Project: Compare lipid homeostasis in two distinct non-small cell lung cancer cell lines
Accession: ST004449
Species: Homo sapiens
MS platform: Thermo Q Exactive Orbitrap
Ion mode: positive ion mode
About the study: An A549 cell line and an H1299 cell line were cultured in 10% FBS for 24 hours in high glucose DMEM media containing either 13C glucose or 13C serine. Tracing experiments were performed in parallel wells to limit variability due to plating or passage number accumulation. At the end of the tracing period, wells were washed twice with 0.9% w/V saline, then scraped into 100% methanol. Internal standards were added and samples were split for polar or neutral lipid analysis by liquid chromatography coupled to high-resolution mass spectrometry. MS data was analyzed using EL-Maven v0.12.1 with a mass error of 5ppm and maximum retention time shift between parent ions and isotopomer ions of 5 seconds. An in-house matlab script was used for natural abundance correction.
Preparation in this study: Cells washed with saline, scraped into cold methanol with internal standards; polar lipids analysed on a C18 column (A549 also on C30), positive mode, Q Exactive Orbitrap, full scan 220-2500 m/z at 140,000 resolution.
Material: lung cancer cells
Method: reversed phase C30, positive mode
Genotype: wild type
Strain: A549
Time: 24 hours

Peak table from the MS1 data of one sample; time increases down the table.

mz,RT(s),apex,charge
506.3478,123,2.6e5,1
432.2511,123,2.3e5,-
466.2588,123,2.1e5,1
297.2032,125,2.8e5,-
301.2849,125,2.3e5,-
341.2294,126,5.0e5,-
762.5337,126,1.9e5,-
327.0780,127,2.5e5,-
448.2906,129,9.1e5,1
372.1358,129,3.1e5,-
242.2114,129,2.4e5,-
708.4877,129,2.0e5,-
445.3135,129,4.4e5,1
355.2451,129,2.0e5,-
230.2479,130,6.2e5,1
665.4688,130,1.9e5,-
664.4630,131,2.6e5,-
322.2375,132,2.8e5,1
343.1539,132,5.3e5,-
390.2179,132,2.0e5,-
374.1962,133,6.3e5,-
399.2714,134,4.3e5,-
620.4371,134,3.1e5,1
402.2274,134,2.7e5,-
408.3683,134,2.2e5,1
281.1719,135,2.4e5,-
385.2557,136,7.5e5,1
576.4109,136,2.8e5,1
459.3290,136,1.9e5,-
325.1983,136,3.5e5,-
475.3241,136,1.2e6,1
489.3400,137,5.1e5,-
256.2271,138,3.6e5,1
241.2274,138,1.9e5,-
399.2508,138,5.3e5,1
361.3423,138,1.9e5,1
214.1802,139,2.3e5,1
447.2927,139,1.9e5,-
532.3848,140,2.3e5,-
312.2298,144,1.9e5,-
443.2979,147,2.8e5,-
324.2170,149,7.3e5,1
279.1592,151,5.8e5,1
270.2429,160,5.8e5,1
228.1960,160,4.2e5,-
255.2432,160,3.6e5,1
375.3583,160,2.9e5,1
408.3686,172,2.1e5,-
502.2935,202,5.2e5,-
505.3035,202,3.3e5,-
329.3157,205,1.9e5,1
307.3338,206,1.2e6,1
289.3232,206,9.0e5,1
530.2887,217,2.0e5,1
668.3484,272,3.8e5,-
654.3326,275,8.1e5,1
637.3060,275,7.4e5,1
360.3626,283,9.0e5,1
448.3634,293,2.8e5,-
522.3560,305,4.4e5,-
346.2952,335,6.5e5,-
259.1904,336,3.6e5,-
374.3264,336,2.0e5,-
316.2563,337,5.0e5,-
362.3165,337,2.1e5,-
332.2795,340,1.8e5,-
525.3752,491,5.4e5,1
430.3643,555,3.1e5,-
417.3684,555,2.1e5,-
718.6179,556,2.6e5,-
717.6146,558,5.3e5,-
762.6724,558,4.5e5,1
228.1959,558,3.2e5,-
697.6459,566,1.8e5,-
244.1907,619,1.9e5,-
228.1959,619,3.6e5,-
417.3681,619,1.8e5,1
430.3642,621,2.7e5,-
656.2265,638,1.9e5,1
408.3105,667,3.7e5,-
363.2528,667,2.1e5,-
217.0180,671,1.9e5,-
288.9219,674,2.0e5,-
450.3576,710,5.8e5,1
422.3263,710,5.2e5,1
413.2661,710,3.0e5,-
393.2900,713,1.9e5,-
279.1589,719,3.3e5,-
373.3216,723,1.8e5,-
702.6479,727,3.2e5,-
393.2975,733,6.2e5,1
397.2712,733,4.7e5,-
443.2677,733,3.5e5,1
739.6021,733,2.0e5,1
388.3419,734,2.1e5,-
444.4043,734,1.8e5,-
430.3889,735,1.2e6,1
359.3152,735,6.0e5,1
259.1902,735,5.9e5,-
341.3047,735,4.4e5,1
626.5911,735,1.9e5,1
698.6490,737,3.8e5,-
763.6748,739,8.9e5,-
625.5877,739,4.1e5,-
719.6208,740,3.1e5,-
895.6478,752,6.4e5,1
750.6892,752,2.7e5,-
759.6718,753,5.9e5,-
789.7188,753,4.6e5,1
384.3256,753,4.0e5,1
739.5716,753,2.9e5,-
734.6679,753,6.8e5,1
725.6075,755,2.6e5,-
667.6053,755,1.9e5,-
724.6041,757,9.6e5,-
666.5980,757,6.3e5,-
645.6278,759,1.9e5,-
705.6317,759,2.3e5,-
663.6397,760,3.0e5,1
727.7118,762,5.5e5,1
754.7389,762,3.1e5,1
793.7408,762,2.1e5,-
534.3708,763,2.6e5,-
725.6880,763,1.9e5,-
726.7088,764,1.1e6,-
875.6788,764,2.3e5,-
338.3414,766,5.5e5,-
541.3354,768,2.8e5,-
764.6780,768,2.8e5,-
388.3783,774,3.0e5,1
702.6502,776,4.7e5,-
687.6031,779,1.9e5,-
732.2440,779,1.8e5,1
730.2458,779,4.0e5,-
731.2461,781,2.6e5,-
702.2135,781,2.4e5,-
437.3454,782,2.1e5,-
703.6537,790,2.6e5,-
625.5877,794,8.7e5,-
436.3420,794,6.8e5,-
732.6890,794,2.3e5,-
790.7240,804,4.1e5,-
368.4245,807,4.0e5,1
758.6758,807,2.7e5,-
723.0523,807,1.9e5,-
750.6886,812,4.8e5,-
494.3599,812,2.4e5,-
645.6274,814,6.2e5,-
664.6426,815,4.4e5,-
728.7147,817,3.7e5,-
739.5734,817,9.8e5,1
679.6353,817,9.0e5,-
789.7189,817,8.1e5,-
755.7418,817,4.6e5,-
646.6332,821,3.6e5,-
876.6820,821,3.3e5,-
727.7118,823,1.2e6,-
384.3257,823,9.2e5,-
741.7275,823,2.0e5,-
740.7256,826,3.3e5,-
329.1589,826,2.1e5,-
934.6386,829,2.0e5,1
385.3290,831,2.8e5,-
401.3522,831,2.0e5,-
1081.9939,833,2.0e5,-
1102.9658,835,2.0e5,-
962.6697,837,2.5e5,-
1101.9617,838,2.8e5,-
875.6790,845,5.4e5,-
797.6862,845,2.1e5,-
754.7387,845,6.5e5,-
585.2405,845,2.8e5,-
762.6988,846,8.8e5,-
540.3321,847,9.6e5,1
506.3475,847,5.8e5,-
739.7033,847,3.9e5,-
626.5911,847,3.8e5,-
716.6362,847,2.7e5,-
665.5644,847,1.9e5,-
709.6807,848,1.2e6,1
217.0179,850,3.4e5,-
815.7341,850,2.2e5,-
705.6322,851,6.9e5,-
725.6875,851,6.4e5,-
578.3968,851,5.1e5,1
441.2971,851,3.3e5,1
707.6042,851,1.8e5,-
360.3232,852,8.1e5,1
715.6332,853,5.3e5,-
695.6663,853,3.2e5,1
533.3390,853,3.1e5,-
376.2971,853,2.9e5,-
484.2693,853,1.9e5,-
822.4821,854,5.1e5,1
828.5622,854,2.3e5,-
450.3575,856,3.2e5,-
806.2628,856,2.7e5,-
526.3160,856,1.9e5,-
736.5118,858,2.9e5,1
739.5231,858,2.8e5,1
475.2967,859,2.6e5,1
517.3440,860,5.0e5,-
801.5521,860,3.0e5,1
417.3766,860,2.2e5,-
829.5847,861,3.3e5,1
383.3991,862,3.5e5,-
776.2318,865,4.2e5,1
805.2647,865,3.8e5,-
804.2640,867,4.6e5,-
762.5272,868,2.6e5,1
680.6388,869,4.1e5,-
765.5372,871,2.5e5,-
890.5628,875,2.7e5,1
751.6314,875,2.4e5,1
839.7346,875,1.8e5,1
788.7241,876,3.8e5,-
884.5437,876,3.6e5,1
385.2734,877,8.1e5,1
388.2833,877,4.8e5,1
918.5954,877,2.7e5,1
889.4985,877,2.2e5,1
867.5167,877,2.0e5,1
731.6559,878,1.2e6,-
912.5754,878,4.6e5,1
673.5281,878,2.1e5,-
711.6392,881,2.4e5,-
420.3187,884,6.9e5,-
478.3877,885,3.9e5,-
711.6880,886,4.4e5,-
421.2849,886,2.6e5,1
466.3799,887,2.4e5,-
673.5881,891,2.2e5,-
718.6458,895,2.0e5,-
674.6198,899,2.4e5,-
366.3729,907,8.3e5,1
914.5916,924,1.9e5,1
878.2838,929,5.1e5,1
850.2511,930,5.9e5,-
851.2517,930,5.5e5,1
463.3894,930,2.4e5,-
643.5774,933,2.4e5,1
740.5019,933,6.6e5,1
427.3782,933,5.4e5,1
574.3164,938,4.3e5,1
470.4205,938,2.3e5,-
717.5558,940,2.0e5,1
566.4546,942,2.1e5,-
507.3512,944,1.9e5,-
613.2718,948,7.4e5,1
492.4045,949,5.0e5,1
726.6525,950,3.7e5,-
429.3726,950,2.0e5,-
431.3519,951,4.6e5,1
1254.8404,952,1.1e6,1
689.6383,952,8.4e5,1
1227.8123,952,5.4e5,-
466.2587,952,3.6e5,-
767.6763,952,3.1e5,-
679.5783,952,2.8e5,1
764.5433,952,2.2e5,-
851.6216,953,2.5e5,-
1228.8158,954,2.4e5,-
1226.8089,955,5.9e5,-
447.3469,955,2.5e5,-
1247.7396,955,2.3e5,1
697.5263,956,5.2e5,1
683.5723,956,4.6e5,1
385.2735,956,2.9e5,1
781.5482,956,2.9e5,1
339.2892,956,2.8e5,1
866.5908,956,2.6e5,1
687.5829,956,2.3e5,-
843.5145,956,1.8e5,1
679.5558,956,1.8e5,1
342.2995,957,1.8e5,-
778.5383,959,2.7e5,1
432.2742,959,2.6e5,-
699.5773,961,3.0e5,-
684.5276,962,8.3e5,-
693.5575,962,6.1e5,-
683.5258,962,4.8e5,-
728.5230,962,1.8e5,-
681.5193,963,1.1e6,-
689.5443,963,1.0e6,-
687.5373,963,9.8e5,-
686.5342,963,8.6e5,-
695.5658,963,5.1e5,1
690.5473,964,7.7e5,-
407.2832,964,7.1e5,-
685.5309,964,6.6e5,-
694.5612,964,4.7e5,-
688.5407,965,9.0e5,-
691.5507,965,8.4e5,1
682.5220,965,7.7e5,-
807.5644,966,6.1e5,1
767.6765,966,6.7e5,1
582.5455,966,2.7e5,1
854.5700,967,6.0e5,-
641.5866,967,5.1e5,-
724.5455,967,4.0e5,-
731.5684,967,1.9e5,-
851.6225,968,8.1e5,1
804.5540,968,5.1e5,1
705.5711,968,3.4e5,1
709.5853,969,6.9e5,1
707.5785,969,5.1e5,1
713.5994,969,4.1e5,1
855.5739,970,3.4e5,1
695.5479,970,2.2e5,-
283.2631,970,1.9e5,-
680.5786,971,4.8e5,-
723.5421,972,8.2e5,-
553.3898,972,2.7e5,1
771.7080,972,1.8e5,-
709.5393,972,6.9e5,-
619.6127,972,4.0e5,1
590.4810,972,3.1e5,1
725.4369,972,2.6e5,1
358.3103,972,2.0e5,-
679.5758,973,1.1e6,-
982.8914,973,3.5e5,-
729.5187,973,2.1e5,-
682.6797,974,9.0e5,1
763.5682,977,2.8e5,-
880.5849,977,1.8e5,1
754.5377,978,8.7e5,1
764.5715,978,2.3e5,-
924.2707,978,6.3e5,1
952.3020,978,4.6e5,1
765.5754,978,3.7e5,1
761.5598,978,2.1e5,-
757.5479,979,6.8e5,1
762.5635,979,2.2e5,-
760.5580,979,2.1e5,-
717.5661,982,1.1e6,1
833.5799,982,3.0e5,-
727.5997,982,2.8e5,-
714.5563,983,1.2e6,-
721.5811,983,5.9e5,1
726.5043,983,3.1e5,-
711.5457,984,1.0e6,-
710.5423,984,1.0e6,-
830.5696,984,8.9e5,-
725.5947,984,2.1e5,-
716.5626,984,9.8e5,-
715.6537,985,7.4e5,-
720.5765,985,5.0e5,-
831.5731,987,6.2e5,-
706.5938,987,1.9e5,-
672.6122,988,4.0e5,-
592.4602,988,3.3e5,1
677.5595,989,1.0e6,1
737.5623,989,6.0e5,-
652.4493,989,2.7e5,-
225.1960,989,2.3e5,-
727.6493,989,2.3e5,-
893.6096,989,2.1e5,1
732.5452,989,8.2e5,-
745.5893,989,5.5e5,-
837.6425,989,5.5e5,1
513.5368,989,4.3e5,1
708.6970,989,3.4e5,-
531.5473,989,2.1e5,-
740.5727,990,9.2e5,-
900.7113,990,3.2e5,1
253.0778,990,1.9e5,-
705.5917,991,2.9e5,-
743.5818,992,8.4e5,1
738.5656,992,7.7e5,-
736.5592,992,5.8e5,-
752.5188,992,2.2e5,1
856.5865,993,8.1e5,1
742.5784,993,6.3e5,-
790.7240,993,2.1e5,-
859.5945,994,2.2e5,-
368.3885,996,8.8e5,-
623.3857,996,3.2e5,1
858.5917,996,1.9e5,-
697.5865,996,5.2e5,1
727.5144,996,1.8e5,-
695.5790,997,3.8e5,1
602.5137,997,2.3e5,-
792.5546,997,1.9e5,1
724.5064,998,6.5e5,1
738.5071,998,5.3e5,1
741.5184,998,3.4e5,1
905.5865,998,2.4e5,1
628.5291,999,7.1e5,-
449.2937,999,4.5e5,-
279.0931,999,2.6e5,-
697.5369,999,2.0e5,-
817.6049,1000,1.9e5,-
700.5507,1001,3.9e5,-
673.6153,1001,3.0e5,-
645.5118,1001,2.6e5,1
653.5970,1001,2.0e5,-
692.5227,1001,1.1e6,1
933.6168,1001,3.9e5,1
629.5327,1001,3.0e5,1
703.5622,1001,2.9e5,1
